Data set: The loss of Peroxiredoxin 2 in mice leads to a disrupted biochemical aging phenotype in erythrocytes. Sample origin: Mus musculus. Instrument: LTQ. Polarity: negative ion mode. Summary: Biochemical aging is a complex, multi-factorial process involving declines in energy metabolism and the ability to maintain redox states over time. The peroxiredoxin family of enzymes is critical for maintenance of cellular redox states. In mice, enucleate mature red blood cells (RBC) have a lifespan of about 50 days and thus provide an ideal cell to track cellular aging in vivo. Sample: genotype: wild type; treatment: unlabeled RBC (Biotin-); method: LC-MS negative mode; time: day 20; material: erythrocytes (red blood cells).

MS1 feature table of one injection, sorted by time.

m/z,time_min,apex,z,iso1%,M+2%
384.3,3.88,2.0e3,-,-,-
244.3,3.88,1.9e3,-,-,-
245.4,3.88,1.6e3,-,-,-
308.4,3.88,1.1e3,-,-,-
405.8,3.88,1.1e3,-,-,-
434.5,3.89,1.7e3,-,-,-
341.1,3.89,1.4e3,-,-,-
331.6,3.89,1.2e3,-,-,-
538.5,3.89,1.2e3,-,-,-
586.6,3.89,9.7e2,-,-,-
385.4,3.89,9.4e2,-,-,-
418.3,3.90,3.0e3,-,-,-
313.2,3.90,2.9e3,-,-,-
314.6,3.90,1.8e3,-,-,-
373.0,3.90,1.5e3,-,-,-
224.1,3.90,1.2e3,-,-,-
448.8,3.90,1.1e3,-,-,-
486.8,3.90,1.0e3,-,-,-
357.8,3.90,9.8e2,-,-,-
460.5,3.90,9.6e2,-,-,-
268.5,3.90,1.8e3,-,-,-
518.5,3.90,1.4e3,-,-,-
371.5,3.90,9.4e2,-,-,-
398.5,3.92,1.2e3,-,-,-
309.2,3.92,1.0e3,-,-,-
329.0,3.93,1.5e3,-,-,-
434.1,3.93,1.2e3,-,-,-
266.6,3.94,1.7e3,-,-,-
451.6,3.94,1.0e3,-,-,-
478.2,3.94,1.3e3,-,-,-
365.3,3.94,1.2e3,-,-,-
414.0,3.94,1.2e3,-,-,-
429.3,3.94,1.1e3,-,-,-
390.1,3.94,1.0e3,-,-,-
415.1,3.95,1.4e3,-,-,-
349.8,3.95,1.3e3,-,-,-
431.6,3.95,9.9e2,-,-,-
424.7,3.95,9.7e2,-,-,-
150.1,3.96,1.3e4,-,-,-
202.3,3.96,2.8e3,-,-,-
379.0,3.96,1.3e3,-,-,-
344.8,3.96,1.1e3,-,-,-
436.7,3.96,1.0e3,-,-,-
442.4,3.96,9.3e2,-,-,-
282.5,3.97,2.9e3,-,-,-
356.1,3.97,1.7e3,-,-,-
395.7,3.97,1.6e3,-,-,-
325.1,3.97,1.3e3,-,-,-
449.0,3.97,1.1e3,-,-,-
468.9,3.97,9.8e2,-,-,-
242.3,3.97,1.0e4,-,-,-
325.4,3.97,1.2e3,-,-,-
303.1,3.97,1.2e3,-,-,-
459.6,3.97,1.2e3,-,-,-
263.1,3.97,1.1e3,-,-,-
496.2,3.97,1.0e3,-,-,-
426.9,3.97,1.0e3,-,-,-
540.2,3.97,9.5e2,-,-,-
518.1,3.97,9.5e2,-,-,-
326.7,3.97,9.5e2,-,-,-
243.2,3.98,3.5e3,-,-,-
298.2,3.98,2.6e3,-,-,-
417.9,3.98,1.8e3,-,-,-
396.7,3.98,1.7e3,-,-,-
484.6,3.98,1.7e3,-,-,-
268.4,3.98,1.2e3,-,-,-
420.5,3.98,1.2e3,-,-,-
302.7,3.98,1.2e3,-,-,-
480.1,3.98,1.2e3,-,-,-
339.3,3.98,9.4e2,-,-,-
329.5,3.99,1.5e3,-,-,-
450.4,3.99,1.2e3,-,-,-
240.2,3.99,1.1e3,-,-,-
362.2,3.99,1.0e3,-,-,-
507.9,3.99,1.0e3,-,-,-
414.7,3.99,9.6e2,-,-,-
289.1,3.99,9.2e2,-,-,-
533.2,3.99,9.2e2,1,49,-
249.2,4.00,2.1e3,-,-,-
524.3,4.00,1.7e3,-,-,-
439.8,4.00,1.4e3,-,-,-
341.2,4.00,1.2e3,-,-,-
433.0,4.00,1.1e3,-,-,-
446.4,4.00,1.1e3,-,-,-
574.8,4.00,1.0e3,-,-,-
248.1,4.00,1.0e3,-,-,-
345.0,4.00,1.6e3,-,-,-
373.6,4.00,1.3e3,-,-,-
220.3,4.00,1.2e3,-,-,-
327.2,4.00,1.2e3,-,-,-
417.6,4.01,1.8e3,-,-,-
424.2,4.01,1.1e3,-,-,-
346.0,4.01,1.0e3,-,-,-
352.9,4.01,9.5e2,-,-,-
259.1,4.02,2.4e3,-,-,-
311.3,4.02,1.8e3,-,-,-
300.3,4.02,1.3e3,-,-,-
481.8,4.02,1.3e3,-,-,-
302.3,4.02,1.2e3,-,-,-
578.1,4.02,9.7e2,-,-,-
348.4,4.03,1.3e3,-,-,-
286.3,4.03,9.5e2,-,-,-
244.2,4.03,2.0e3,-,-,-
374.5,4.03,1.0e3,-,-,-
313.1,4.04,1.2e4,1,26,-
478.0,4.04,2.0e3,-,-,-
378.7,4.04,1.5e3,-,-,-
331.4,4.04,1.3e3,-,-,-
280.5,4.04,1.1e3,-,-,-
546.3,4.04,1.1e3,-,-,-
448.1,4.04,9.6e2,-,-,-
304.0,4.04,9.3e2,-,-,-
215.2,4.05,3.1e3,-,-,-
188.2,4.05,2.6e3,-,-,-
332.6,4.05,2.1e3,-,-,-
264.4,4.05,2.0e3,-,-,-
502.6,4.05,1.9e3,-,-,-
621.9,4.05,1.9e3,-,-,-
512.1,4.05,1.6e3,-,-,-
413.4,4.05,1.4e3,-,-,-
458.2,4.05,1.0e3,-,-,-
735.0,4.05,1.0e3,-,-,-
596.2,4.05,9.9e2,-,-,-
294.1,4.05,9.7e2,-,-,-
443.6,4.05,9.7e2,-,-,-
490.5,4.05,9.5e2,-,-,-
446.9,4.05,9.3e2,-,-,-
315.0,4.06,8.2e3,-,-,-
364.2,4.06,3.5e3,-,-,-
194.3,4.06,2.8e3,-,-,-
384.9,4.06,2.7e3,-,-,-
292.5,4.06,2.5e3,-,-,-
639.5,4.06,2.2e3,-,-,-
270.2,4.06,2.1e3,-,-,-
192.1,4.06,2.1e3,-,-,-
525.6,4.06,1.9e3,-,-,-
321.6,4.06,1.8e3,-,-,-
788.4,4.06,1.8e3,-,-,-
553.8,4.06,1.8e3,-,-,-
737.3,4.06,1.7e3,-,-,-
416.8,4.06,1.7e3,-,-,-
412.3,4.06,1.6e3,-,-,-
499.5,4.06,1.5e3,-,-,-
327.7,4.06,1.5e3,-,-,-
660.2,4.06,1.4e3,-,-,-
492.5,4.06,1.4e3,-,-,-
381.5,4.06,1.3e3,-,-,-
459.0,4.06,1.1e3,-,-,-
351.9,4.06,1.1e3,-,-,-
642.9,4.06,1.1e3,-,-,-
763.3,4.06,1.0e3,-,-,-
452.0,4.06,9.8e2,-,-,-
306.1,4.06,9.7e2,-,-,-
219.1,4.06,1.0e4,-,-,-
316.2,4.06,9.8e3,-,-,-
587.8,4.06,9.2e3,-,-,-
218.1,4.06,4.6e3,-,-,-
606.4,4.06,3.5e3,-,-,-
271.1,4.06,2.5e3,-,-,-
237.1,4.06,2.5e3,-,-,-
376.4,4.06,2.0e3,-,-,-
547.4,4.06,1.9e3,-,-,-
477.4,4.06,1.8e3,-,-,-
246.9,4.06,1.8e3,-,-,-
438.8,4.06,1.5e3,-,-,-
360.7,4.06,1.5e3,-,-,-
216.2,4.06,1.4e3,-,-,-
266.1,4.06,1.3e3,-,-,-
407.8,4.06,1.3e3,-,-,-
514.1,4.06,1.3e3,-,-,-
471.8,4.06,1.2e3,-,-,-
410.9,4.06,1.2e3,-,-,-
428.2,4.06,1.1e3,-,-,-
234.2,4.06,1.1e3,-,-,-
595.0,4.06,1.1e3,-,-,-
438.0,4.06,1.1e3,-,-,-
637.1,4.06,1.0e3,-,-,-
620.3,4.06,1.0e3,-,-,-
643.2,4.06,9.3e2,-,-,-
203.1,4.07,4.5e3,-,-,-
417.9,4.07,4.2e3,-,-,-
217.2,4.07,3.8e3,-,-,-
235.0,4.07,2.1e3,-,-,-
460.5,4.07,2.1e3,-,-,-
275.0,4.07,1.9e3,-,-,-
343.3,4.07,1.8e3,-,-,-
586.2,4.07,1.5e3,-,-,-
495.6,4.07,1.4e3,-,-,-
310.6,4.07,1.3e3,-,-,-
638.4,4.07,1.3e3,-,-,-
856.7,4.07,1.2e3,-,-,-
656.3,4.07,1.1e3,-,-,-
714.6,4.07,1.0e3,-,-,-
383.3,4.07,9.9e2,-,-,-
518.5,4.07,9.8e2,-,-,-
498.7,4.07,9.7e2,-,-,-
155.3,4.08,6.1e3,-,-,-
233.1,4.08,2.2e3,-,-,-
503.8,4.08,1.8e3,-,-,-
308.7,4.08,1.8e3,-,-,-
